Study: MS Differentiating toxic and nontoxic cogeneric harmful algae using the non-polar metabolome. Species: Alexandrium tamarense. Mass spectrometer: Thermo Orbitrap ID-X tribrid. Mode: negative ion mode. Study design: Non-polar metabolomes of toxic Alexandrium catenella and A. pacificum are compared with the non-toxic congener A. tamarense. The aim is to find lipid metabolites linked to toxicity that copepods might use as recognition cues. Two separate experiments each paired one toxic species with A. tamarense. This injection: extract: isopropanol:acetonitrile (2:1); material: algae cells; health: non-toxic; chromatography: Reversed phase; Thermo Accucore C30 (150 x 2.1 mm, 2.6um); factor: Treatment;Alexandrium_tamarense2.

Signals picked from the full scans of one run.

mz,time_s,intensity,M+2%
566.378,110,2.6e5,-
487.365,110,2.6e5,-
652.414,110,2.3e5,-
561.356,110,2.3e5,-
563.358,110,2.3e5,-
783.527,110,1.9e5,-
700.436,110,1.9e5,-
509.349,110,1.2e6,-
569.369,110,1.2e6,-
583.385,110,1.2e6,-
371.316,110,1.1e6,-
495.334,110,1.0e6,-
595.385,110,9.5e5,-
639.411,110,9.1e5,-
627.411,110,8.9e5,-
599.380,110,6.7e5,-
557.369,110,6.6e5,-
395.244,110,5.7e5,-
671.437,110,5.4e5,-
529.376,110,5.1e5,-
681.422,110,4.9e5,-
655.406,110,4.8e5,-
607.385,110,3.6e5,-
601.395,110,2.8e5,-
753.443,110,2.6e5,-
435.312,110,2.6e5,-
494.358,110,2.5e5,-
665.390,110,2.5e5,-
573.400,110,2.5e5,-
601.432,110,2.4e5,-
735.469,110,2.3e5,-
839.517,110,2.3e5,-
811.485,110,2.3e5,-
649.396,110,2.0e5,-
771.454,110,1.7e5,-
783.454,110,1.7e5,-
609.400,111,9.2e5,-
571.385,111,7.7e5,-
625.395,111,7.3e5,-
669.422,111,7.1e5,-
159.975,111,3.9e5,-
685.417,111,3.8e5,-
449.328,111,3.2e5,-
593.369,111,3.2e5,-
643.406,111,3.2e5,-
629.390,111,3.1e5,-
535.206,111,3.0e5,-
741.443,111,3.0e5,-
608.380,111,2.6e5,-
609.328,111,2.6e5,-
663.411,111,2.6e5,-
715.464,111,2.5e5,-
641.336,111,2.5e5,-
505.331,111,2.5e5,-
506.162,111,2.3e5,-
403.262,111,2.0e5,-
480.342,111,2.0e5,-
389.246,111,2.0e5,-
471.333,111,7.3e5,-
555.284,111,6.0e5,-
551.360,111,5.5e5,-
641.390,111,4.6e5,-
637.395,111,4.5e5,-
909.449,111,4.4e5,-
725.448,111,3.9e5,-
653.390,111,3.8e5,-
795.490,111,3.5e5,-
414.294,111,3.5e5,-
429.359,111,3.0e5,-
707.472,111,3.0e5,-
1049.534,111,2.6e5,-
628.451,111,2.4e5,-
456.378,111,2.1e5,-
729.443,111,2.0e5,-
347.235,111,1.9e5,-
627.320,111,1.6e5,-
613.395,112,7.6e5,-
712.947,112,5.6e5,-
577.374,112,2.3e5,-
583.457,112,1.8e5,-
667.406,112,5.3e5,-
626.399,112,3.4e5,-
501.381,112,2.8e5,-
921.450,112,2.2e5,-
827.517,112,1.8e5,-
823.522,112,1.8e5,-
799.485,113,1.7e5,-
413.177,113,1.1e6,43
295.228,113,9.8e5,-
457.354,113,9.6e5,-
537.184,113,5.9e5,-
803.535,113,4.7e5,-
685.179,113,4.5e5,-
525.254,113,2.8e5,-
789.519,113,2.6e5,-
474.344,113,1.8e5,-
859.449,113,1.6e5,-
491.194,114,1.2e6,-
575.244,114,3.2e5,-
817.551,114,2.5e5,-
